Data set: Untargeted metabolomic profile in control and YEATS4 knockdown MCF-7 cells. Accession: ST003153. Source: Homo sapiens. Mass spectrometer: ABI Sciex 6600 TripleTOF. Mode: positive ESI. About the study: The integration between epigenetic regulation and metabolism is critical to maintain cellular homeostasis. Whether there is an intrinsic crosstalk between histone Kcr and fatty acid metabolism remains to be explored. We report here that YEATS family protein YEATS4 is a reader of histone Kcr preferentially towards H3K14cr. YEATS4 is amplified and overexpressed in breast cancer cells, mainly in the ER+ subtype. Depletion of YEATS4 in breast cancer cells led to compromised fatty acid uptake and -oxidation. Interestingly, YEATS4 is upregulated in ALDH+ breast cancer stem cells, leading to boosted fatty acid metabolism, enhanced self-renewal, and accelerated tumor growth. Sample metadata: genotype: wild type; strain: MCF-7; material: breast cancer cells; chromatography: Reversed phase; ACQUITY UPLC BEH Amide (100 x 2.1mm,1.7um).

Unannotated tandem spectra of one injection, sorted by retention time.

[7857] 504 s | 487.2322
82.067/5
85.029/13
97.033/5
100.078/5
127.040/7
128.077/9
142.092/5
144.070/5
145.099/9
146.081/5
147.119/5
154.029/2
155.082/2
159.153/2
163.114/100
169.102/5
187.109/5
205.124/7
241.131/5
289.149/7
305.183/5
307.163/7
325.168/11
367.198/5
428.014/5
450.429/5
469.218/5
487.236/13

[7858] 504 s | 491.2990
133.021/12
147.109/12
149.095/12
153.984/12
158.130/12
166.181/12
173.153/12
176.926/24
177.057/12
184.080/100
185.153/12
195.126/12
200.929/12
211.156/12
212.108/12
213.057/12
222.162/12
224.283/12
232.283/12
247.211/12
256.302/12
264.914/12
267.103/12
274.124/12
289.149/24
407.841/24
474.285/24
491.302/49

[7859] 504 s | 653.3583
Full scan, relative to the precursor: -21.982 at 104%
116.082/100
161.967/50
162.848/50
162.961/50
164.183/50
168.071/50
173.866/50
175.123/50
185.103/50
185.792/50
189.808/50
196.915/50
224.171/100
229.022/50
229.854/50
233.749/50
236.939/50
237.886/50
240.002/50
243.232/50
257.318/100
356.287/100
375.022/50
428.055/100
452.878/50
453.046/50
453.758/50
506.985/100

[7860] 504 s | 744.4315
70.067/49
72.086/33
102.059/33
104.054/49
136.067/33
141.978/33
215.146/16
219.243/33
338.392/33
461.844/16
463.301/16
469.072/16
469.383/16
480.500/16
490.017/33
493.276/16
494.351/16
499.133/16
500.330/16
508.033/66
509.009/16
598.892/33
602.367/33
604.065/100
622.069/33
635.726/33
651.248/33
653.337/33

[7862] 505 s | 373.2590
70.066/50
71.061/50
98.955/50
100.080/100
123.060/50
129.106/50
130.092/50
135.925/50
136.058/50
147.121/50
186.024/50
197.073/50
218.007/100
228.181/50
237.082/43
239.797/43
240.176/43
241.043/43
241.882/43
242.829/43
243.145/43
245.170/43
248.845/43
252.052/43
256.143/43
276.753/50
279.058/50
343.259/50

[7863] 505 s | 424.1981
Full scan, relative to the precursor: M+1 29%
56.066/33
70.067/33
86.100/33
100.078/33
147.118/33
163.060/33
183.074/33
184.082/33
202.812/33
206.067/67
236.918/33
247.977/33
257.237/29
259.052/100
260.030/29
262.983/29
263.806/29
264.839/29
266.025/29
267.151/29
268.156/29
342.247/33
349.085/67
364.915/67
371.221/33
373.252/33
419.195/33
424.199/33

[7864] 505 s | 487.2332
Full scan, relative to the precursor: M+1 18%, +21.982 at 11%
69.031/6
74.032/6
80.036/6
82.066/6
85.030/11
91.044/17
100.078/6
109.033/6
122.047/6
123.057/6
127.044/6
128.072/30
144.069/11
145.101/17
146.083/11
160.061/6
163.108/100
167.105/6
169.100/6
195.123/6
205.126/11
206.059/6
226.115/6
233.141/6
241.124/6
289.144/17
307.168/11
325.176/11

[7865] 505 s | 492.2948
129.108/100
163.116/100
173.812/100
184.087/100
236.756/100
284.899/100
294.141/86
297.237/86
298.865/86
299.859/100
300.734/86
304.803/86
304.955/86
305.217/86
306.966/86
307.158/100
314.701/86
316.174/86
319.097/86
322.394/86
324.659/86
360.043/86
360.341/86
367.200/100
394.214/100
427.267/100
456.766/100
474.123/100

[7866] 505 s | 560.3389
72.881/33
102.056/67
115.089/33
128.920/33
136.064/100
154.128/67
181.134/33
189.106/33
204.111/33
205.062/33
221.990/33
231.043/33
245.207/67
264.025/33
280.862/33
294.978/33
310.175/33
334.180/33
340.756/33
348.101/33
348.297/33
357.192/33
376.662/33
428.043/67
432.223/33
434.991/33
439.938/33
440.817/33

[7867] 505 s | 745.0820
70.063/60
72.083/40
84.047/40
86.100/40
129.106/40
136.059/40
169.138/20
175.075/20
176.928/20
184.070/20
188.106/20
201.128/20
204.091/20
215.943/20
223.125/20
229.113/20
242.123/20
273.913/20
301.141/20
310.130/20
311.141/20
313.239/20
508.011/60
509.016/40
604.055/40
605.054/100
622.055/40
623.058/40

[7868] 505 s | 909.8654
191.934/50
199.184/50
290.180/50
299.164/50
299.891/50
320.703/50
335.909/50
338.402/50
342.148/50
356.295/50
356.799/50
517.280/50
523.802/50
540.285/50
624.307/50
630.372/50
630.545/50
633.814/50
643.627/50
670.391/50
684.282/50
743.255/100
767.340/50
767.586/50
767.737/50
769.421/100
769.713/100
844.646/100

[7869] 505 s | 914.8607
177.173/25
184.080/25
187.093/25
220.907/25
264.021/25
286.134/25
288.053/25
294.023/25
324.790/25
427.340/25
476.120/25
476.943/25
480.522/25
515.725/50
527.840/25
609.754/25
613.316/25
616.212/25
619.513/25
622.342/25
674.348/50
879.649/50
903.091/50
909.632/50
909.789/50
909.984/50
910.192/100
910.327/50

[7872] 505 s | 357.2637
58.069/2
60.084/2
70.069/11
72.082/16
84.083/23
101.113/2
110.101/2
115.045/2
124.080/6
127.042/2
129.108/2
142.090/20
152.073/6
156.104/2
169.109/3
170.091/2
173.138/2
179.129/2
184.074/2
224.148/3
226.124/2
228.163/2
229.173/18
242.161/7
270.189/4
280.174/3
298.182/6
357.266/100

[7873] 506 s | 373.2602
46.932/3
58.064/10
70.066/10
84.087/10
88.078/16
100.081/18
117.000/6
123.058/13
124.075/6
130.087/10
136.066/16
137.071/6
142.096/3
155.124/6
157.105/10
158.086/10
166.159/3
191.088/6
218.002/6
228.180/16
232.988/6
234.912/6
245.160/13
302.126/6
314.197/6
343.248/51
357.277/6
373.257/100

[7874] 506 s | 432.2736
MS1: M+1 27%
70.067/5
84.086/5
89.065/8
104.110/5
129.109/25
133.092/5
175.126/20
216.128/5
224.146/5
232.975/5
240.149/5
258.116/8
260.096/5
269.172/5
286.193/5
289.117/5
294.165/5
303.217/5
309.291/5
311.897/5
317.001/5
373.254/5
397.160/5
398.211/5
414.266/5
415.239/13
429.104/5
432.272/100

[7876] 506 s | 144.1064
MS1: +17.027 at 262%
42.036/33
43.019/44
53.040/33
56.053/22
57.021/11
58.066/11
58.981/22
60.986/55
65.041/22
70.065/22
75.948/22
80.024/11
82.059/11
84.083/100
85.054/11
93.045/11
98.101/11
99.053/11
102.058/11
102.974/11
103.932/9
104.105/11
104.960/9
105.080/9
116.082/11
121.975/11
124.959/11
139.024/11

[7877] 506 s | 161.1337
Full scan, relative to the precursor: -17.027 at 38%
41.039/1
42.035/2
44.050/1
55.055/1
56.050/8
67.055/4
69.057/1
70.068/2
72.083/23
74.027/2
76.010/1
84.083/100
85.068/3
98.097/4
103.001/1
126.953/1
130.096/1
132.067/1

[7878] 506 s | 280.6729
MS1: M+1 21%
57.073/38
60.046/100
72.077/19
84.083/29
102.059/19
115.089/19
126.041/10
128.037/10
129.103/10
130.090/19
134.071/10
136.064/38
136.946/10
137.984/10
138.098/10
138.941/10
140.083/10
149.027/69
150.028/53
151.031/19
162.950/19
172.115/29
197.112/19
202.053/19
230.127/19
244.931/19
248.995/19
262.192/19

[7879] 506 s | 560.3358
70.067/21
84.971/21
136.067/32
162.894/11
163.980/11
165.112/11
175.123/11
175.880/11
180.960/11
186.093/11
191.815/11
192.021/11
205.113/11
209.795/11
224.063/11
225.857/11
226.164/11
231.100/11
232.064/11
234.852/11
235.076/11
240.197/11
246.846/11
281.262/21
343.987/21
348.076/21
437.112/21
560.328/100

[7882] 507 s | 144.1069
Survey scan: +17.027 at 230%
41.040/2
42.038/5
43.019/5
55.056/5
56.050/10
58.979/10
59.888/5
60.037/5
60.986/19
70.063/10
70.926/2
81.070/2
82.044/2
82.907/2
84.083/100
86.111/2
87.072/2
88.956/2
89.993/2
91.064/2
93.004/2
97.044/2
98.104/5
99.066/2
102.970/7
113.030/7
115.057/5
134.149/5

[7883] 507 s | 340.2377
46.066/2
56.053/1
60.081/2
70.068/2
71.077/2
84.046/2
86.099/45
95.086/1
104.108/3
107.998/1
109.033/1
116.074/1
123.059/2
125.003/1
127.045/2
130.095/1
131.943/1
162.954/2
182.098/2
184.083/3
184.973/2
218.922/11
236.937/8
244.940/3
262.955/100
280.967/11
322.027/13
340.236/3

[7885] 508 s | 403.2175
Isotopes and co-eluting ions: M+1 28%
70.065/2
72.084/7
84.083/2
136.067/2
156.157/6
157.101/2
158.031/2
187.112/21
227.088/2
228.182/2
229.155/2
236.130/2
258.188/100
262.142/5
280.117/2
286.145/3
287.016/3
288.155/11
290.170/3
296.115/3
305.042/2
313.233/2
332.138/44
349.189/4
357.229/6
359.223/10
385.214/3
403.213/42

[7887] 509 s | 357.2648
58.069/1
60.083/1
70.065/15
72.082/25
84.083/25
96.082/1
101.111/5
110.101/1
112.114/1
124.078/8
127.129/1
128.075/1
129.106/4
142.090/21
152.076/7
156.102/1
170.086/7
173.138/1
179.125/2
207.119/2
224.141/3
229.160/18
242.159/6
270.201/2
280.178/1
281.167/1
298.186/5
357.263/100

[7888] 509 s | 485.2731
70.069/28
72.082/28
84.082/28
97.030/70
112.055/28
122.078/100
126.042/28
129.111/28
146.989/28
147.119/28
152.064/28
186.096/28
195.092/28
229.164/28
237.042/28
264.326/28
289.038/28
315.748/28
339.242/28
352.252/42
352.986/28
355.120/28
357.263/70
363.945/28
406.977/28
424.971/28
428.251/28
476.757/70

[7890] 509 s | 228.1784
69.038/50
70.067/100
71.054/50
78.986/50
95.062/100
112.044/50
141.954/43
144.061/43
145.014/43
145.192/43
148.116/43
149.974/43
150.096/43
151.012/50
158.093/50
161.938/43
163.153/43
163.816/43
164.023/50
166.979/43
168.110/43
172.870/43
176.119/43
177.921/43
179.878/43
181.961/50
182.073/50
187.882/43

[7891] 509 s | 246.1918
57.060/1
58.067/24
59.075/2
60.082/7
82.068/5
84.083/10
85.055/4
98.097/4
100.078/100
117.106/82
118.091/6
127.089/2
128.075/3
169.103/3
170.089/2
187.118/1
228.182/1
246.193/16

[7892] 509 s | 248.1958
43.019/2
56.891/2
58.064/12
59.076/5
60.083/2
72.086/5
81.070/5
82.066/5
84.080/7
85.059/2
86.027/5
100.078/100
101.080/12
102.083/7
110.064/5
116.074/5
117.108/41
118.091/7
119.114/5
128.075/10
136.067/5
137.070/5
169.103/5
170.097/5
171.101/5
183.156/5
187.112/5
246.191/19

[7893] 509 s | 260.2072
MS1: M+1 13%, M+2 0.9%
45.930/1
49.937/1
54.987/1
58.067/1
72.046/5
81.077/1
84.082/79
98.976/40
99.907/1
100.077/100
102.059/1
104.073/1
112.117/1
113.063/1
114.071/2
116.106/2
117.108/1
118.924/2
135.093/2
136.934/4
144.105/51
152.066/1
159.015/1
163.076/1
171.147/9
210.906/1
214.123/1
218.933/1

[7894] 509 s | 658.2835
70.064/20
72.084/20
74.059/20
84.083/60
85.089/20
86.099/20
98.978/40
100.078/40
109.104/20
111.017/20
116.902/20
120.084/20
129.060/20
136.927/20
138.059/40
144.109/80
168.065/20
184.045/20
184.917/20
186.079/20
204.098/100
206.060/20
207.038/20
207.963/20
211.102/20
220.833/20
366.152/40
366.446/40

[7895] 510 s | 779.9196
70.069/67
72.081/67
84.046/67
86.100/67
104.055/67
145.055/67
163.067/67
229.121/67
240.118/33
243.148/33
258.132/33
260.118/67
262.110/67
472.935/33
489.788/33
493.256/33
507.291/33
571.252/67
619.350/67
666.871/67
678.751/100
679.084/67
681.911/67
687.666/67
726.460/67
726.642/67
726.865/100
779.921/67

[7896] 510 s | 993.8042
212.800/33
215.119/33
228.193/33
287.097/33
291.932/33
293.889/33
497.999/33
522.617/33
524.383/33
534.745/33
556.001/33
558.702/33
564.317/33
629.369/67
717.277/33
741.113/33
743.487/33
751.968/33
779.654/100
780.007/67
805.373/67
817.471/67
817.600/100
817.865/67
817.973/67
831.603/67
831.984/67
923.111/67

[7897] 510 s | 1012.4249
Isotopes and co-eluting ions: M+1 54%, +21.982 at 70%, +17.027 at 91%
127.972/20
189.086/10
201.129/10
204.070/10
208.785/10
222.105/10
222.755/10
249.290/10
294.724/10
308.819/20
317.083/10
328.052/10
347.958/10
594.249/10
699.845/20
809.478/10
841.835/10
844.933/10
845.726/10
851.064/10
921.664/20
933.812/20
988.204/20
991.883/20
993.566/30
993.752/100
993.960/73
994.142/86

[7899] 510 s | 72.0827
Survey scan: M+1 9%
41.061/86
41.935/86
42.036/86
43.060/86
43.978/86
44.330/100
52.956/86
53.537/100
54.069/86
55.360/100
55.927/86
56.028/86
57.084/100
59.382/86
59.730/86
59.942/86
60.124/86
60.459/86
60.770/86
61.389/86
61.584/86
62.307/86
62.668/86
63.967/86
65.100/86
66.002/86
66.944/100
68.509/100

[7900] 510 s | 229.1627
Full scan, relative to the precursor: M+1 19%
70.069/67
73.019/33
83.046/33
84.082/33
100.115/33
107.924/33
112.073/33
137.067/33
138.040/29
139.145/29
141.010/29
142.090/33
144.947/29
146.101/29
146.918/33
149.857/29
150.922/29
151.047/29
152.078/33
154.154/29
155.110/29
159.066/33
160.826/29
163.201/29
183.154/100
194.242/33
201.170/67
212.080/33

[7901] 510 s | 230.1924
44.003/25
60.046/25
69.073/25
70.074/25
81.068/25
82.068/25
84.082/100
96.048/25
98.102/25
112.076/25
116.053/25
118.152/25
129.835/21
130.845/21
131.102/21
137.938/21
140.933/21
142.098/100
143.917/21
144.106/25
146.135/21
146.836/21
150.060/21
151.924/21
157.020/25
158.926/25
176.804/25
184.154/25

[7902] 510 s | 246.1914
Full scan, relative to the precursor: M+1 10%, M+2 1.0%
58.066/25
59.073/2
60.084/6
82.067/4
84.083/13
85.055/4
98.099/2
100.078/100
110.061/1
117.106/78
118.089/8
124.080/1
127.089/2
128.074/3
142.093/1
152.074/1
169.105/3
187.118/1
229.164/2
246.189/15

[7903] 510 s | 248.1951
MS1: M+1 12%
46.064/4
58.066/21
60.084/6
72.082/15
82.068/6
84.084/11
85.054/6
100.080/100
101.082/15
102.086/9
117.108/42
118.111/6
119.108/6
120.043/2
124.088/4
127.096/2
128.080/6
128.895/2
130.081/2
131.063/2
132.897/2
136.072/4
137.066/4
142.088/2
146.921/2
228.178/4
230.118/4
246.187/18

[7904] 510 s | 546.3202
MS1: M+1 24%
74.907/10
139.821/5
156.055/5
186.870/5
223.771/5
230.178/5
239.059/5
250.092/5
262.850/5
268.950/5
285.160/10
300.913/5
305.072/5
313.139/5
318.677/5
387.147/5
387.914/5
389.227/5
391.120/5
392.920/5
398.455/5
418.208/15
493.313/10
505.593/10
528.340/10
529.300/10
530.005/10
546.325/100

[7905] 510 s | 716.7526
54.044/67
56.050/100
60.046/100
70.064/100
72.082/67
84.050/67
86.096/100
88.042/67
104.115/67
129.106/100
149.069/67
158.871/67
187.151/33
188.146/33
189.072/33
191.957/33
206.041/33
209.952/33
226.119/33
243.048/33
260.116/100
373.203/67
546.302/100
672.746/67
678.752/67
682.918/67
712.844/67
716.759/67

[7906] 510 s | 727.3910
70.067/100
72.081/100
205.877/50
241.087/50
246.207/50
248.973/50
260.123/50
268.154/50
289.156/50
325.664/50
327.938/50
369.706/50
378.751/50
395.079/50
410.043/50
410.331/50
424.775/50
446.417/50
459.982/50
492.084/50
501.449/50
504.914/50
511.819/50
519.561/50
524.422/50
535.405/50
656.389/100
717.094/100

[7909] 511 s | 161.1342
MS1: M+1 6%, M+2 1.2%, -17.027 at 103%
42.033/2
55.055/2
56.049/1
72.082/100
84.083/62

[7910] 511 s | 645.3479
56.051/12
72.082/100
84.083/65
131.136/6
139.975/6
141.919/6
156.846/6
169.094/6
182.037/6
182.157/6
196.956/6
200.208/6
207.974/6
215.066/6
249.737/12
252.777/6
263.080/6
264.290/6
276.159/6
297.268/6
302.363/6
334.920/6
345.875/6
364.651/6
390.659/12
452.244/6
453.832/6
460.027/6

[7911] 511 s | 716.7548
70.068/47
72.082/31
84.047/47
86.098/47
102.059/47
104.052/100
129.105/31
136.079/31
149.076/31
201.130/31
214.160/31
215.140/31
229.132/31
239.062/31
260.109/78
330.097/31
373.197/63
374.205/31
471.192/16
474.967/16
542.924/31
589.412/31
627.731/31
646.268/31
648.352/31
656.706/31
682.900/31
694.417/31

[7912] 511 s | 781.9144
56.049/67
83.903/67
84.083/67
86.098/100
129.113/67
169.100/67
215.841/67
226.132/67
260.112/100
263.263/67
271.144/67
290.982/67
358.306/67
465.453/67
484.309/67
581.411/67
661.425/67
662.434/67
676.912/67
682.907/67
715.334/67
716.676/100
716.966/67
726.878/67
726.984/67
729.320/67
741.654/67
762.116/67

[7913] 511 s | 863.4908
117.112/50
239.814/50
277.883/25
281.776/25
282.912/25
295.717/25
297.748/25
304.184/25
304.375/25
304.905/25
311.701/25
314.140/25
320.760/25
321.375/25
322.833/25
327.941/25
328.893/25
329.186/25
330.110/25
332.692/25
671.464/50
674.267/50
707.387/25
709.404/25
778.870/50
781.740/100
782.000/50
782.110/50

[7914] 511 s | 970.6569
72.881/50
211.949/25
230.114/75
255.812/25
256.183/25
258.801/50
265.085/25
272.829/25
282.888/25
283.122/25
284.273/25
288.177/25
289.792/25
482.692/25
489.730/25
520.016/25
520.943/25
532.856/25
660.840/25
661.223/25
680.988/25
733.775/50
758.740/50
780.103/50
781.835/50
863.694/75
864.008/75
970.653/100

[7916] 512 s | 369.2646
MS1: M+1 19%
55.905/8
58.067/8
67.934/8
70.069/8
75.043/8
84.086/33
126.837/8
128.961/8
138.984/8
224.120/8
233.791/8
237.731/7
240.245/7
241.165/25
250.183/8
256.997/8
258.193/16
258.984/7
261.169/7
263.287/7
264.756/7
265.811/7
328.271/8
332.978/8
352.215/8
354.011/8
359.026/8
369.260/100

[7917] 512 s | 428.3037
46.011/2
49.912/2
82.066/2
86.096/2
92.974/2
95.869/2
97.034/2
105.936/2
113.152/2
119.041/5
126.055/2
131.041/2
136.064/100
137.079/2
142.093/2
163.989/2
168.076/2
169.046/2
171.149/2
175.087/2
177.085/2
184.051/2
232.090/3
330.077/3
348.081/12
356.891/3
369.257/9
428.304/13

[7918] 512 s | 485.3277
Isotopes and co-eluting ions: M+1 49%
60.069/5
97.031/5
113.058/10
122.006/5
136.067/15
138.971/5
142.085/5
144.899/5
188.800/5
191.056/5
199.102/5
234.184/5
242.161/5
243.912/5
264.098/5
273.191/5
274.163/5
330.774/5
334.938/5
339.260/10
346.157/5
352.859/5
356.886/5
357.260/10
363.351/5
401.479/5
428.324/10
485.332/100

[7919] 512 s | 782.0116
84.044/100
86.099/67
104.051/67
133.051/33
144.077/33
151.192/33
197.137/33
218.002/33
224.156/33
235.030/33
243.096/67
250.187/33
260.114/67
261.078/33
313.233/33
327.177/33
347.031/33
347.327/33
357.260/67
377.436/33
404.218/33
454.718/33
485.332/67
541.307/33
552.884/33
564.003/33
586.100/33
717.820/67

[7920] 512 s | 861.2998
211.033/14
285.181/7
296.285/7
297.282/7
303.212/7
304.799/7
305.298/7
314.247/7
315.868/7
322.287/7
322.681/7
325.740/7
329.972/7
333.699/7
345.347/7
347.193/7
348.228/7
351.417/7
351.730/7
549.726/7
552.415/7
555.620/7
781.649/14
781.822/100
820.077/14
820.218/14
831.960/14
861.299/28
